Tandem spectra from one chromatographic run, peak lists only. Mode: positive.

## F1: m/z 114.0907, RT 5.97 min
strong (>30%): 114.0907 101.5317

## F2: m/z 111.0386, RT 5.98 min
strong (>30%): 97.0307 88.0232 87.0050 109.0306 100.0270 88.0035 100.0886

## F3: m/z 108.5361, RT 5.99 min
strong (>30%): 98.5111 97.5117 99.0136 90.9482
medium (5-30%): 102.7855

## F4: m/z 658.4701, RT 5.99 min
strong (>30%): 658.4695 101.0603 471.2767 631.4462 307.1561 320.1856 217.1465 357.1469 469.2032 630.4476

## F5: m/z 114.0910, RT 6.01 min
strong (>30%): 114.0909
medium (5-30%): 92.0607

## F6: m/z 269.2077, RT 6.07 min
strong (>30%): 269.2096
medium (5-30%): 235.2061 81.0651 251.1807 166.9958 113.9738 183.1387 183.0983 250.8847 113.9887

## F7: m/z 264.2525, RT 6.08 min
strong (>30%): 107.0708
medium (5-30%): 247.2285 202.0330 99.0058 101.0636 80.9488 190.0986 248.2289 224.0333 136.9627

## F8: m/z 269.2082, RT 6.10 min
strong (>30%): 269.2085
medium (5-30%): 201.0425 113.0610 220.0700 235.2018 251.1808 135.0039 235.1351 191.1388 259.7786

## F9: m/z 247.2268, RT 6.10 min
strong (>30%): 107.0730 206.9852 89.0661 142.1714 193.1200 124.0892 212.1391 247.2299
medium (5-30%): 226.9199 189.8657

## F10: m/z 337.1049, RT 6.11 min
strong (>30%): 195.1211 133.0846 269.2251 292.2696 107.0712 269.2675 239.2130 337.1044 286.8809 163.0759

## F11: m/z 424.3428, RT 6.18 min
strong (>30%): 424.3480 391.2512 149.1310
medium (5-30%): 85.0287 236.0996 222.9489 211.0752 325.1748 306.9477 304.1990

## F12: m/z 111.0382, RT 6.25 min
strong (>30%): 87.0051 88.0223 96.0104 100.0291 99.0157

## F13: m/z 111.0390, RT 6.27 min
strong (>30%): 97.0318 106.0156 88.0215 92.9440 99.0119 100.9718 100.0311 100.9039
medium (5-30%): 90.9540

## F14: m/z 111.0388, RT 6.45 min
strong (>30%): 97.0279 87.0035 88.0241 109.0369 99.0157
medium (5-30%): 100.0569 108.0904 104.9961

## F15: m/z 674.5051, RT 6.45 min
strong (>30%): 674.5054 89.0623 134.0885 243.2360 657.4712 632.0564 257.2376 670.8878 255.2262 665.7538

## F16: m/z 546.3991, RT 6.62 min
strong (>30%): 546.4055 529.3864 89.0608 159.0973 291.2272 403.2338 529.4641 97.1005 232.9519 265.1605

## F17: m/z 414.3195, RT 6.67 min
strong (>30%): 397.2994 271.1550 272.1578 128.1523 133.0917
medium (5-30%): 345.2448 140.0627 191.0757 398.2947 151.0964

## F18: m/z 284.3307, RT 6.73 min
strong (>30%): 284.3311
medium (5-30%): 247.2423 97.0983 265.2560 80.9488 111.1184 157.1198 274.1563 85.1019 139.1137

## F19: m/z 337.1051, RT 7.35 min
strong (>30%): 337.1039 323.6994
medium (5-30%): 100.1127 125.1300 123.1190 135.1195 139.1115 321.3111 195.1170 196.9094

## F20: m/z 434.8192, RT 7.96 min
strong (>30%): 175.1282 173.1530 159.1250 194.1519 248.1969 283.2729 307.2333 177.1121 249.0997 117.0935

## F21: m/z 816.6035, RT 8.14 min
strong (>30%): 816.6079 173.1523
medium (5-30%): 750.5422 339.3311 311.3026 231.1893 551.1496 101.0948 165.0060 497.3669

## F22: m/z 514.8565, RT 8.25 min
strong (>30%): 311.2924 312.2961
medium (5-30%): 133.0871 506.3379 252.1272 267.2753 443.2634 504.8654 138.1356 506.8345

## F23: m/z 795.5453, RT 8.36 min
strong (>30%): 792.5511 793.5532
medium (5-30%): 791.5494 685.0454 523.4768 319.0457 608.6835 505.3570 243.0442 298.8626

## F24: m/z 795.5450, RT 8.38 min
strong (>30%): 792.5452 793.5514 791.5493
medium (5-30%): 399.2188 140.0723 305.1778 793.5914 226.9533 277.1770 408.8485

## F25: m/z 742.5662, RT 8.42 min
strong (>30%): 311.2945 742.5712
medium (5-30%): 312.2949 177.1122 133.0858 101.0977 505.8752 608.6439 355.3238 726.5244

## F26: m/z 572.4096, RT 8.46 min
strong (>30%): 99.0804 206.1380 215.1654 572.4155 157.1218 273.2095 563.3801 235.1566 264.1789 115.0759

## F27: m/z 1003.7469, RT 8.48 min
strong (>30%): 173.1522 231.1952 115.1113 289.2337 1003.7549 117.0896 175.1327
medium (5-30%): 249.2076 291.2220 407.3100

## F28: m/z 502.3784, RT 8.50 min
strong (>30%): 117.0907 175.1322 115.1118 173.1538 291.2175 233.1745
medium (5-30%): 135.1126 118.0945 108.0896 87.0496

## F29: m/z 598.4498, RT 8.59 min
strong (>30%): 157.1218 598.4541 99.0802 293.7090 262.2024 264.1770 215.1632 235.1596 175.1325 291.2211

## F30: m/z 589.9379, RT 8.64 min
strong (>30%): 157.1232 101.0958 117.0912 99.0793 349.2572 291.2216 322.7422 336.7474 319.1701 425.2406

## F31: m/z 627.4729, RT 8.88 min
strong (>30%): 157.1221 115.1165 627.4712 99.0820 619.9611 546.8364 314.9575 319.7524 322.2348 117.0921

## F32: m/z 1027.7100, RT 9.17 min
strong (>30%): 1025.7242 611.4203 612.4323 611.9240 610.4133 309.2404 351.1691
medium (5-30%): 984.2050 679.5620 790.3893

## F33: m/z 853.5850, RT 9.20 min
strong (>30%): 611.4286 611.9283 612.4339 673.3818 388.0610 570.3457 851.6195 827.8369 416.7117 619.9167

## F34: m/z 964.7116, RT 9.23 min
strong (>30%): 611.4202 922.0137 612.4315 354.7954 945.6871 964.7094 428.1103 147.0071 232.2090 962.7156

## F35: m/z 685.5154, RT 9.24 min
strong (>30%): 685.5052 157.1247 117.0901 215.1643 99.0806 101.0950 349.2574 177.1193 677.0042 331.2483

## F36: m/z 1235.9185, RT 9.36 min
strong (>30%): 173.1529 115.1132 1235.9163 231.1951 117.0903 175.1337
medium (5-30%): 307.2506 174.1558 291.2175 217.1781

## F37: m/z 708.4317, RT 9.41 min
strong (>30%): 640.4413 640.9456 641.4532 641.9532
medium (5-30%): 642.4296 115.1104 581.4415 81.0330 705.9916 404.8424

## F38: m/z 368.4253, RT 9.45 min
strong (>30%): 368.4257
medium (5-30%): 244.0892 184.8920 215.7621 172.1158 252.8692 182.8935 204.8941 295.0357 179.1044

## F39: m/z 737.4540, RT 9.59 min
strong (>30%): 669.4655 669.9653
medium (5-30%): 670.4658 670.9626 645.9165 156.1201 264.1903 158.9670 599.8777 232.1607

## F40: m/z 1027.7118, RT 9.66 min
strong (>30%): 1025.7417 669.4647 668.4565 346.2022 814.5463 670.0134 975.7595 771.4349 1026.1708 962.3064

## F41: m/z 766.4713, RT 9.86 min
strong (>30%): 698.9877 698.4860 699.4873
medium (5-30%): 338.0508 226.9482 318.8823 744.4446 296.8658 698.1882 328.7516

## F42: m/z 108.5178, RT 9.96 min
strong (>30%): 98.0111
medium (5-30%): 106.0151 97.0082 89.0117 100.0192 86.0030 106.0929 99.0137 95.0312 87.0048

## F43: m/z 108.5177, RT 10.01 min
strong (>30%): 87.0039 96.0106 98.0138 90.9485 86.0049
medium (5-30%): 99.0151 95.0125 97.0084 78.0092 98.0469

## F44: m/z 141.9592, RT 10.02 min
strong (>30%): 124.9558 131.9742 105.9558 89.9388 113.9700 125.9832 119.9502 126.9780 106.9649 129.9521

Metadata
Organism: Homo sapiens
Acquired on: maXis
Study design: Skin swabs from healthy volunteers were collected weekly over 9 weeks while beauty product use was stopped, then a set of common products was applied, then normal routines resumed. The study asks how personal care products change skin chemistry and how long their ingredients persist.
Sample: method: C18 positive ESI, maXis Q-TOF; clinical group: healthy; time: week 9; treatment: personal products resumed; material: skin swab, Armpit
Dataset: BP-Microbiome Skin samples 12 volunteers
